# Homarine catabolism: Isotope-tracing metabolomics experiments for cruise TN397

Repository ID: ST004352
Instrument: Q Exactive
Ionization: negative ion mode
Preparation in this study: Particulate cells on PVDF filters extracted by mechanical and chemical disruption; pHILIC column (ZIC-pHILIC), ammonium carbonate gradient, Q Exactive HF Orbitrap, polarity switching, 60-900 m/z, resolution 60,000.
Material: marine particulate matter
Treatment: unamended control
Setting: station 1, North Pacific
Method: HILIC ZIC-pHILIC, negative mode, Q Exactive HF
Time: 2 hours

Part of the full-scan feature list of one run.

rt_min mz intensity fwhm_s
10.94 110.9250 6.1e5 6
10.96 61.9872 2.9e6 57
10.99 96.9687 2.1e7 90
11.00 130.8883 4.3e6 6
11.00 128.8912 3.8e6 6
11.02 155.9104 7.3e5 5
11.02 208.9344 6.6e5 15
11.02 134.8938 5.2e5 8
11.03 61.0167 5.0e5 5
11.03 124.0064 5.0e5 11
11.09 109.0397 9.8e5 13
11.11 128.0316 5.8e5 11
11.22 92.0243 8.4e5 26
11.23 82.0399 5.7e5 36
11.27 129.0184 4.7e5 9
11.28 61.9871 2.7e6 46
11.30 91.0291 1.1e6 16
11.30 131.0354 4.4e5 47
11.42 267.0725 8.6e6 9
11.46 145.0611 9.9e5 9
11.46 61.0167 6.1e5 6
11.58 92.0243 5.4e5 6
11.59 115.0027 1.6e6 9
11.61 61.0166 8.4e5 7
11.63 83.0240 2.0e6 149
11.63 107.0353 1.8e6 67
11.63 109.0397 1.7e6 151
11.63 91.0291 1.1e6 23
11.63 65.0133 9.5e5 119
11.63 136.0507 4.9e5 32
11.63 81.0447 4.7e5 105
11.63 148.0509 4.3e5 105
11.64 61.0174 5.6e5 7
11.67 165.0187 4.6e6 8
11.67 121.0285 1.9e6 9
11.72 94.9795 1.9e7 45
11.72 172.9573 3.2e6 20
11.72 76.9689 1.1e6 33
11.72 208.9343 1.1e6 20
11.72 95.9791 1.0e6 28
11.72 154.9466 8.6e5 18
11.73 210.9314 4.4e5 19
11.87 76.9869 5.4e5 4
11.89 61.0006 4.9e5 96
12.03 68.0130 6.3e5 120
12.03 82.0287 5.0e5 99
12.10 91.0291 1.2e6 29
12.13 146.0451 3.2e6 14
12.15 61.0166 6.6e5 7
12.24 80.9641 8.5e5 76
12.24 107.0357 7.3e5 8
12.32 80.9641 9.4e5 9
12.33 61.9871 2.5e6 68
12.43 90.9703 8.0e5 85
12.46 132.0293 5.3e5 12
12.56 90.9703 8.4e5 13
12.73 61.0166 5.5e5 5
12.87 90.9703 9.1e5 9
12.89 117.0183 1.0e6 11
12.90 82.0287 4.8e5 20
12.93 91.0291 1.2e6 53
12.93 145.0512 6.9e5 116
12.93 120.0558 4.8e5 40
12.93 105.0448 4.5e5 113
13.03 81.0447 4.6e5 52
13.09 61.9872 1.9e6 7
13.10 90.9703 1.0e6 10
13.14 80.9641 9.4e5 46
13.18 61.9872 2.1e6 12
13.29 61.0166 7.3e5 4
13.38 133.0134 1.2e6 9
13.40 90.9703 1.0e6 14
13.43 91.0291 1.1e6 19
13.43 132.0558 1.0e6 36
13.43 131.0356 4.9e5 7
13.49 165.0187 4.9e5 11
13.51 61.0167 5.8e5 4
13.77 132.9834 4.7e5 91
13.89 61.9872 1.7e6 4
13.95 61.9871 1.7e6 7
13.95 61.0167 5.5e5 10
14.12 91.0291 8.8e5 42
14.20 132.9834 4.5e5 45
14.23 61.9871 1.7e6 5
14.26 61.0167 6.8e5 10
14.35 90.9703 1.2e6 69
14.46 74.9927 2.0e6 160
14.60 62.9961 6.9e6 223
14.62 97.9583 5.4e6 3
14.62 61.0007 9.8e5 20
14.63 98.9657 1.2e6 9
14.63 315.8652 8.0e5 14
14.63 412.8322 7.1e5 22
14.63 96.8700 4.8e5 14
14.65 330.8424 1.0e6 20
14.66 79.9562 3.9e6 15
14.66 316.8613 1.3e6 18
14.66 95.9512 5.6e5 6
14.66 91.0210 5.2e5 139
14.66 100.9592 5.1e5 17
14.68 96.9590 1.1e9 18
14.68 194.9271 1.3e8 18
14.68 97.9584 8.8e6 9
14.68 196.9309 2.6e6 16
14.68 292.8952 2.5e6 13
14.68 176.9164 1.6e6 14
14.68 174.9369 7.2e5 26
14.68 390.8630 6.9e5 9
14.68 407.8891 6.4e5 10
14.68 505.8564 5.9e5 10
14.71 196.9230 1.1e7 18
14.71 195.9266 2.3e6 18
14.71 96.7125 9.2e5 10
14.71 97.0296 4.6e5 9
14.72 314.8648 4.3e6 20
14.72 61.9961 1.1e6 37
14.72 195.9312 4.9e5 20
14.74 82.0399 5.1e5 98
14.75 61.9953 1.0e7 114
14.75 97.2064 1.1e6 11
14.75 96.7126 9.4e5 6
14.75 249.9769 4.5e5 43
14.77 96.9086 2.8e6 7
14.77 97.0104 1.0e6 5
14.78 62.9962 6.4e6 5
14.81 106.0400 6.5e6 5
14.81 61.9872 2.1e6 45
14.81 176.9970 2.0e6 4
14.81 145.0511 1.1e6 6
14.81 171.0670 8.0e5 6
14.86 216.8967 1.7e6 26
14.86 216.9092 8.5e5 23
14.86 88.0030 4.5e5 27
14.87 62.9961 6.8e6 609
14.90 96.7126 6.6e5 8
14.90 61.1153 4.9e5 31
14.93 61.0009 9.6e5 23
14.93 96.9421 6.3e5 9
14.93 115.0755 5.3e5 101
14.95 152.9169 6.5e5 27
14.95 87.0441 5.8e5 242
14.95 73.0284 4.5e5 54
14.96 96.9686 4.2e6 93
14.96 98.9658 1.7e6 66
14.96 61.0175 8.0e5 15
14.98 136.9392 2.2e6 36
15.01 106.0400 7.0e6 91
15.01 107.0353 2.0e6 10
15.01 91.0291 1.3e6 20
15.01 61.0008 7.5e5 13
15.01 120.0557 5.2e5 35
15.02 61.0167 1.4e6 6
15.07 61.9872 1.8e6 39
15.18 88.9870 1.1e6 17
15.45 61.0166 7.5e5 7
15.55 61.0167 6.0e5 4
15.71 82.0400 5.8e5 35
15.71 136.0508 5.3e5 61
15.71 122.0350 4.6e5 38
15.72 61.0165 6.7e5 4
15.75 61.9872 1.5e6 8
15.75 61.0174 4.4e5 7
15.80 61.9961 4.6e5 7
15.83 61.9872 1.3e6 9
16.02 61.0168 6.9e5 5
16.05 122.0350 4.3e5 11
16.10 82.0287 5.8e5 76
16.18 61.9872 1.4e6 15
16.22 61.0175 5.2e5 7
16.22 61.9960 4.7e5 8
16.25 98.9658 8.9e5 28
16.35 83.0240 2.0e6 88
16.39 61.9872 1.4e6 7
16.41 96.9590 1.5e6 9
16.46 132.9834 4.7e5 15
16.55 61.9872 1.4e6 19
16.58 76.9869 9.9e5 3
16.58 136.0508 8.8e5 30
16.58 122.0350 7.7e5 9
16.59 96.9590 1.2e6 7
16.59 61.9960 5.7e5 28
16.64 66.0086 9.2e5 7
16.64 108.0193 4.8e5 28
16.69 90.9703 1.6e6 99
16.69 96.9590 1.1e6 7
16.75 90.9703 1.5e6 7
16.75 80.9641 9.8e5 71
16.81 116.9276 1.1e6 65
16.81 61.0006 5.0e5 10
16.84 122.0350 7.7e5 37
16.87 90.9703 1.4e6 4
16.90 105.0448 8.0e5 41
16.92 61.9872 1.6e6 21
16.92 76.9869 8.2e5 7
16.92 61.0167 6.7e5 4
16.93 96.9590 8.2e5 7
17.09 136.0508 7.2e5 16
17.10 90.9703 1.6e6 29
17.15 61.9872 1.4e6 13
17.26 132.9834 5.5e5 70
17.37 122.0350 6.4e5 8
17.38 76.9869 5.7e5 6
17.43 122.0350 7.3e5 8
17.45 90.9703 1.5e6 21
17.46 116.9276 1.3e6 16
17.51 96.9590 7.8e6 4
17.51 61.9871 1.9e6 7
17.51 61.9960 5.3e5 18
17.51 134.8938 5.2e5 4
17.51 61.0175 4.7e5 4
17.60 96.9687 5.8e6 6
17.60 98.9658 2.2e6 6
17.60 61.9872 1.9e6 6
17.62 82.0400 9.1e5 130
17.62 61.0166 6.2e5 4
17.63 76.9869 6.2e5 6
17.77 136.0508 8.7e5 17
17.77 122.0350 7.7e5 14
17.83 90.9703 1.6e6 6
17.87 61.0168 9.1e5 5
17.94 90.9703 1.6e6 6
17.96 122.0350 7.9e5 12
17.97 61.0011 4.7e5 15
18.04 134.0351 6.6e5 35
18.04 124.0507 5.5e5 98
18.05 90.9703 1.6e6 5
18.05 122.0350 8.3e5 11
18.05 130.0402 5.9e5 36
18.14 90.9703 1.6e6 5
18.14 61.9872 1.6e6 31
18.16 61.9960 5.6e5 31
18.16 61.0175 4.5e5 11
18.19 124.0507 5.0e5 6
18.24 98.9658 8.0e5 66
18.25 90.9703 1.6e6 8
18.30 76.9869 7.3e5 4
18.30 124.0507 5.3e5 7
18.34 90.9703 1.6e6 6
18.34 61.9872 1.5e6 31
18.34 132.9834 5.4e5 10
18.39 131.0354 8.5e5 85
18.41 109.0397 3.4e6 85
18.41 65.0133 2.4e6 85
18.41 68.0130 1.6e6 86
18.41 82.0287 9.9e5 62
18.41 81.0447 9.2e5 56
18.41 66.0086 9.0e5 14
18.41 108.0193 6.2e5 48
18.41 107.0434 6.1e5 85
18.41 124.0507 6.1e5 4
18.41 93.0084 5.9e5 58
18.41 111.0554 5.2e5 87
18.41 98.0237 4.9e5 87
18.41 65.9974 4.5e5 85
18.41 99.0189 4.4e5 46
18.47 80.9641 8.9e5 87
18.47 61.9960 5.2e5 9
18.48 134.0351 7.6e5 35
18.51 61.0167 8.4e5 8
18.51 61.0007 5.4e5 43
18.56 107.0353 3.3e6 85
18.56 132.0558 1.8e6 85
18.56 145.0512 1.4e6 85
18.56 81.0447 9.5e5 10
18.56 95.0240 7.3e5 87
18.56 90.0087 7.3e5 55
18.56 121.0510 7.0e5 54
18.56 118.0401 6.3e5 61
18.56 124.0507 5.9e5 35
18.56 123.0554 5.7e5 85
18.56 157.0513 5.4e5 85
18.60 90.9703 1.6e6 9
18.62 136.0508 1.1e6 68
18.62 122.0350 9.4e5 26
18.62 159.0669 5.0e5 85
18.64 163.0619 7.2e5 85
18.64 110.0350 6.6e5 66
18.64 133.0511 5.9e5 85
18.64 118.0401 5.6e5 6
18.64 150.0665 5.5e5 85
18.64 171.0671 4.8e5 85
18.65 130.0402 6.7e5 49
18.67 106.0400 1.2e7 85
18.67 83.0240 3.8e6 87
18.67 91.0291 2.4e6 85
18.67 92.0243 1.4e6 85
18.67 120.0558 9.6e5 85
18.67 122.0350 9.6e5 13
18.67 148.0509 9.3e5 85
18.67 107.0241 6.5e5 85
18.67 86.0236 6.2e5 90
18.68 105.0448 9.3e5 63
18.68 110.0354 5.5e5 7
18.68 132.9834 5.1e5 18
18.71 90.9703 1.6e6 6
18.76 76.9869 8.3e5 11
18.76 73.0158 4.4e5 80
18.79 61.9872 1.4e6 8
18.81 105.0448 7.6e5 18
18.81 61.9960 5.7e5 6
18.82 118.9412 7.2e5 11
18.84 238.8918 1.4e6 11
18.84 158.9247 4.4e5 12
18.85 97.0397 5.8e5 86
18.88 122.0350 8.8e5 7
18.88 134.0351 7.2e5 15
18.88 118.0401 5.6e5 12
18.88 121.0398 4.4e5 85
18.91 61.9872 1.3e6 14
18.93 90.9703 1.8e6 5
18.99 61.0166 6.8e5 7
19.01 61.9960 5.3e5 12
19.04 122.0350 9.2e5 4
19.13 61.9871 1.1e6 24
19.24 107.0353 9.5e5 5
19.35 61.9961 4.5e5 5
19.37 132.9834 6.8e5 120
19.56 76.9869 4.4e5 7
19.59 61.0168 6.5e5 8
19.73 61.9871 1.1e6 7
20.04 61.0167 5.6e5 6
20.08 90.9703 1.9e6 77
20.12 80.9641 9.6e5 18
20.12 145.0512 4.4e5 4
20.18 61.9871 1.1e6 26
20.22 106.0400 9.8e6 17
20.22 107.0353 3.0e6 17
20.22 91.0291 2.1e6 155
20.22 132.0558 1.3e6 18
20.22 120.0558 8.0e5 16
20.22 90.0087 8.0e5 9
20.22 131.0354 7.7e5 13
20.22 130.0402 7.3e5 9
20.22 121.0510 6.1e5 13
20.22 118.0401 6.1e5 11
20.22 133.0511 5.7e5 19
20.22 150.0665 4.7e5 18
20.22 175.0620 4.5e5 10
20.24 92.0243 1.4e6 153
20.24 136.0508 9.9e5 17
20.24 122.0350 9.5e5 9
20.24 148.0509 8.3e5 16
20.24 134.0351 7.5e5 17
20.24 82.0399 7.3e5 17
20.24 95.0240 6.7e5 17
20.24 163.0619 6.1e5 18
20.24 123.0554 5.5e5 17
20.24 97.0397 5.4e5 14
20.24 159.0669 4.6e5 13
20.24 111.0554 4.4e5 155
20.26 76.9869 1.1e6 7
20.32 94.9795 1.1e6 8
20.37 122.0350 5.6e5 11
20.46 94.9795 1.2e6 227
20.51 98.9658 6.3e5 163
20.55 76.9869 1.4e6 4
20.55 73.0158 5.4e5 63
20.60 96.9687 1.8e6 150
20.68 122.0350 7.4e5 14
20.68 61.0166 7.1e5 6
20.80 61.9967 5.5e5 5
20.82 145.0512 9.0e5 93
20.82 122.0350 8.3e5 22
20.82 105.0448 7.5e5 144
20.82 107.0241 6.3e5 94
20.82 65.9974 4.5e5 46
20.82 98.0237 4.4e5 117
20.83 68.0130 1.5e6 137
20.83 82.0287 8.9e5 44
20.83 66.0086 7.9e5 61
20.92 61.9872 1.3e6 39
20.92 86.0236 6.3e5 64
20.94 134.0351 6.7e5 134
20.94 124.0507 5.5e5 114
20.94 99.0189 4.7e5 129
21.02 65.0133 1.9e6 136
21.02 81.0447 7.7e5 154
21.02 61.0166 6.8e5 13
21.02 110.0350 6.3e5 162
21.02 132.9834 5.8e5 124
21.03 80.9641 9.2e5 98
21.12 121.0398 4.4e5 145
21.19 61.9961 5.4e5 6
21.29 61.9872 1.2e6 46
21.36 61.9969 4.4e5 6
21.39 83.0240 3.5e6 156
21.39 122.0350 8.4e5 17
21.39 82.0287 8.4e5 90
21.39 82.0399 7.1e5 150
21.39 86.0236 6.0e5 103
21.68 61.0173 5.1e5 9
21.77 76.9869 5.7e5 12
21.96 61.9960 5.2e5 10
21.98 122.0350 8.5e5 11
22.07 130.0402 5.4e5 89
22.08 122.0350 7.5e5 14
22.08 108.0193 4.5e5 10
22.30 61.0166 5.1e5 6
22.32 61.9968 4.3e5 5
22.35 76.9869 9.5e5 4
